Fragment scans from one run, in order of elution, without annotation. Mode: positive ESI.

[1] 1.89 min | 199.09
strong (>30%): 181.076 199.087
medium (5-30%): 74.097 100.076 125.003 154.065
weak (<5%): 97.008 111.969 157.974 158.003 176.013

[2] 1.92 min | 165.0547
strong (>30%): 147.044
medium (5-30%): 91.055 119.049
weak (<5%): 141.979 165.055

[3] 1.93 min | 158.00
strong (>30%): 97.008 125.003
medium (5-30%): 78.998 106.992
weak (<5%): 139.018 158.003

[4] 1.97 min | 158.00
strong (>30%): 97.008 125.003
medium (5-30%): 78.998 106.992 139.018
weak (<5%): 158.003

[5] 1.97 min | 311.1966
strong (>30%): 145.134
medium (5-30%): 86.097 128.107 167.070
weak (<5%): 72.045 84.081 239.093 285.089

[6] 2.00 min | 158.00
strong (>30%): 97.008 125.003
medium (5-30%): 78.998 106.992 139.018
weak (<5%): 130.065 158.003

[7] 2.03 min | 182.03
strong (>30%): 164.016 182.027
medium (5-30%): 86.006 124.022 136.022
weak (<5%): 79.018 116.966 129.996 130.982 139.982 152.016 158.977

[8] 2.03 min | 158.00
strong (>30%): 97.008 125.003
medium (5-30%): 78.998 106.992
weak (<5%): 139.018 158.003

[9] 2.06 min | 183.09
strong (>30%): 183.092
medium (5-30%): 56.943 72.938 113.964 131.974 141.959 159.969
weak (<5%): 65.919 90.948 115.054 123.081 145.990 155.975 165.020

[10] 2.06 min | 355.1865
strong (>30%): 211.144 355.186
medium (5-30%): 70.066 86.097 91.058 97.029 139.087 194.117 212.128 309.181 319.165 337.176
weak (<5%): 81.034 166.123

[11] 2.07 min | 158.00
strong (>30%): 97.008 125.003
medium (5-30%): 78.998 106.992
weak (<5%): 139.018 158.003

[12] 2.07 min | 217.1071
strong (>30%): 83.050 111.044 155.070 173.081 217.107
medium (5-30%): 55.055 89.060 101.060 113.060 127.076 129.055 199.097
weak (<5%): 59.050 89.024

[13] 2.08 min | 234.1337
strong (>30%): 173.081 217.107
medium (5-30%): 83.050 101.060 111.044 129.055 155.070 199.097
weak (<5%): 55.055 89.060

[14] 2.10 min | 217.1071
strong (>30%): 83.050 111.044 155.070 173.081 217.107
medium (5-30%): 55.055 89.060 101.060 127.075 129.055 199.096
weak (<5%): 59.050 89.024 113.060

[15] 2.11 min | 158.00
strong (>30%): 97.008 125.003
medium (5-30%): 78.998 106.992
weak (<5%): 139.018 158.003

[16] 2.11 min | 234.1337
strong (>30%): 173.081 217.107
medium (5-30%): 55.055 83.050 111.044 155.070 199.097
weak (<5%): 89.060 101.060 129.055

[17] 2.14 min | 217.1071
strong (>30%): 83.050 111.044 155.070 173.081 217.107
medium (5-30%): 55.055 89.060 101.060 113.060 129.055 199.097
weak (<5%): 87.045 100.040 127.076

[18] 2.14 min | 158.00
strong (>30%): 97.008 125.003
medium (5-30%): 78.998 106.992 139.018
weak (<5%): 158.003

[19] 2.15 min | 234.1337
strong (>30%): 173.081 217.107
medium (5-30%): 83.050 111.044 129.055 155.070
weak (<5%): 55.055 101.060 199.097 229.029

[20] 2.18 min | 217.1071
strong (>30%): 83.050 111.044 155.070 173.081 217.107
medium (5-30%): 55.055 89.060 101.060 113.060 127.075 129.055 199.096
weak (<5%): 59.050 85.065

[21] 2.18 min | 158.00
strong (>30%): 97.008 125.003
medium (5-30%): 78.998 106.992
weak (<5%): 139.018 158.003

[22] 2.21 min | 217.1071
strong (>30%): 83.050 111.044 155.070 173.081 217.107
medium (5-30%): 55.055 89.060 101.060 113.060 127.076 129.055 199.096
weak (<5%): 87.045 89.024

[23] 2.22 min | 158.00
strong (>30%): 97.008 125.003
medium (5-30%): 78.998 106.992
weak (<5%): 139.018 158.003

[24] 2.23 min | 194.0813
strong (>30%): 94.066 130.065 135.044 148.076 176.071
medium (5-30%): 58.066 101.024 106.066 107.049 170.973
weak (<5%): 55.019 82.934 120.081 194.081

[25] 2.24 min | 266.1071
strong (>30%): 182.049 266.107
medium (5-30%): 134.046 165.023 248.096
weak (<5%): 67.086 152.056 194.049 231.070

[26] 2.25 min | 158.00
strong (>30%): 97.008 125.003
medium (5-30%): 78.998 106.992
weak (<5%): 139.018 148.018 158.003

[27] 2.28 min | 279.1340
strong (>30%): 149.023 205.134 233.128
medium (5-30%): 57.071 69.071 98.097 108.045 120.045 121.029 148.039 165.066 167.034
weak (<5%): 149.071 177.066

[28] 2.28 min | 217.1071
strong (>30%): 83.050 111.044 155.070 173.081 217.107
medium (5-30%): 55.055 89.060 98.061 101.060 113.060 127.075 129.055 173.013 199.097

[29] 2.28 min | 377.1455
strong (>30%): 186.103 257.103 377.145
medium (5-30%): 175.087 183.092 199.074 214.097 229.097 244.095 360.119
weak (<5%): 159.091 184.087 282.087

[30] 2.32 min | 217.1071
strong (>30%): 83.050 111.044 155.070 173.081 217.107
medium (5-30%): 55.055 89.060 98.061 101.060 129.055 130.032 173.013 199.097
weak (<5%): 127.076

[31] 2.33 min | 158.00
strong (>30%): 97.008 125.003
medium (5-30%): 78.998 106.992
weak (<5%): 139.018 158.003

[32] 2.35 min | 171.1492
strong (>30%): 72.045 89.071 171.149
medium (5-30%): 55.055 83.086 126.956 144.966 148.019
weak (<5%): 53.940 69.071 88.953 93.070 97.008 111.081

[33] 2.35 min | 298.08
strong (>30%): 91.058 226.043 267.999 282.051 284.030
medium (5-30%): 73.048 92.058 228.022 266.998 298.084
weak (<5%): 74.047 142.975 257.247 273.008

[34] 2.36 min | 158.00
strong (>30%): 97.008 125.003
medium (5-30%): 78.998 106.992
weak (<5%): 139.018 148.018 158.003

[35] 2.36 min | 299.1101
strong (>30%): 299.110
medium (5-30%): 195.063 213.073 268.996
weak (<5%): 73.048 91.058 127.037 227.041 266.998 267.113 281.053 283.026 283.053 285.028

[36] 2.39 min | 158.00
strong (>30%): 97.008 125.003
medium (5-30%): 78.998 106.992
weak (<5%): 139.018 148.018 158.003

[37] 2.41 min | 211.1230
strong (>30%): 211.123
medium (5-30%): 182.084
weak (<5%): 70.066 86.097 98.060 179.027

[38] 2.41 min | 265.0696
strong (>30%): 265.070
medium (5-30%): 66.993
weak (<5%): 66.997 224.065 226.044

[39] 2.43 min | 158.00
strong (>30%): 97.008 125.003
medium (5-30%): 78.998 106.992
weak (<5%): 139.018 148.019 158.003

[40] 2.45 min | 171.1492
strong (>30%): 72.045 89.071 171.149
medium (5-30%): 55.055 83.086
weak (<5%): 69.071 97.008 97.101 111.044 126.955 144.966 148.019 153.091

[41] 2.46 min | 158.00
strong (>30%): 97.008 125.003
medium (5-30%): 78.998 106.992
weak (<5%): 139.018 148.019 158.003

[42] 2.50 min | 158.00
strong (>30%): 97.008 125.003
medium (5-30%): 78.998 106.992 139.018
weak (<5%): 158.002

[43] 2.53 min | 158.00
strong (>30%): 97.008 125.003
medium (5-30%): 78.998 106.992
weak (<5%): 121.008 139.018 148.019 158.003

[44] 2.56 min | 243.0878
strong (>30%): 243.088
medium (5-30%): 172.087 198.066 216.076
weak (<5%): 90.948 145.076 145.967 161.961 170.072 179.799

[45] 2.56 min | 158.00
strong (>30%): 97.008 125.003
medium (5-30%): 78.998 106.992
weak (<5%): 139.018 148.018 158.003

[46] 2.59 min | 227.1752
strong (>30%): 86.097 227.175
medium (5-30%): 69.071 72.045 114.092 154.159 182.154 199.180
weak (<5%): 71.086 203.938

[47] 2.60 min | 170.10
strong (>30%): 128.951 146.961 170.096
medium (5-30%): 55.935 88.969 92.050 93.058 146.980
weak (<5%): 70.959 87.945 105.955 114.971 148.977 160.977

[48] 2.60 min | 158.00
strong (>30%): 97.008 125.003
medium (5-30%): 78.998 106.992 139.018

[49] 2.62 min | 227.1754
strong (>30%): 86.097 227.175
medium (5-30%): 69.071 72.045 114.091 154.159 182.154 199.181
weak (<5%): 98.097 203.939

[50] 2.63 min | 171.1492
strong (>30%): 72.045 89.072 171.149
medium (5-30%): 55.055 83.086 126.955 148.018
weak (<5%): 53.940 69.071 88.953 97.008 111.081 130.008 144.966

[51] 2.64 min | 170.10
strong (>30%): 128.951 146.961 170.096
medium (5-30%): 55.935 88.969 92.050 93.058 146.981
weak (<5%): 70.958 87.945 105.955 114.972 123.966 128.971

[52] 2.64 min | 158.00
strong (>30%): 97.008 125.003
medium (5-30%): 78.998 106.992
weak (<5%): 139.018 148.019 158.003

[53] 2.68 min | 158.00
strong (>30%): 97.008 125.003
medium (5-30%): 78.998 106.992
weak (<5%): 111.024 139.018 148.019 158.003

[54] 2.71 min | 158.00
strong (>30%): 97.008 125.003
medium (5-30%): 78.998 106.992
weak (<5%): 139.018 148.019 158.003

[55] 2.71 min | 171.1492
strong (>30%): 72.045 89.072 171.149
medium (5-30%): 55.055 83.086 97.008 126.956 148.019
weak (<5%): 66.909 69.071 120.024 128.951 130.008 144.966

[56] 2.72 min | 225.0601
strong (>30%): 211.009 225.062
medium (5-30%): 73.048 156.975 201.974 209.012 209.030
weak (<5%): 84.045 91.058 92.894 102.948 105.034 133.960 182.085

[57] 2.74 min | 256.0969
strong (>30%): 182.096 228.102
medium (5-30%): 115.054 165.070 167.073 180.081 210.091 256.097

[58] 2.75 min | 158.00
strong (>30%): 97.008 125.003
medium (5-30%): 78.998 106.992
weak (<5%): 139.018 158.003

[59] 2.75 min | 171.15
strong (>30%): 72.045 89.072 171.149
medium (5-30%): 55.055 83.086 97.008 144.967 148.019
weak (<5%): 53.940 66.912 69.071 88.953 126.956 130.008

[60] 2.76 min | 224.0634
strong (>30%): 155.975 200.972 224.064
medium (5-30%): 91.058 93.070 102.948 114.948 132.959 156.982 165.054 177.956 208.033 210.012
weak (<5%): 174.993

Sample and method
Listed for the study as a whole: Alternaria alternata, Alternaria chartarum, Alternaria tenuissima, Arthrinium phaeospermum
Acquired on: Q Exactive Plus
Preparation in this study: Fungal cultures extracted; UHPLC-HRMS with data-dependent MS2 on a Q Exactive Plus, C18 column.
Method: UHPLC-HRMS ddMS2 C18 Q Exactive Plus
Data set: environmental fungi dataset 01
Repository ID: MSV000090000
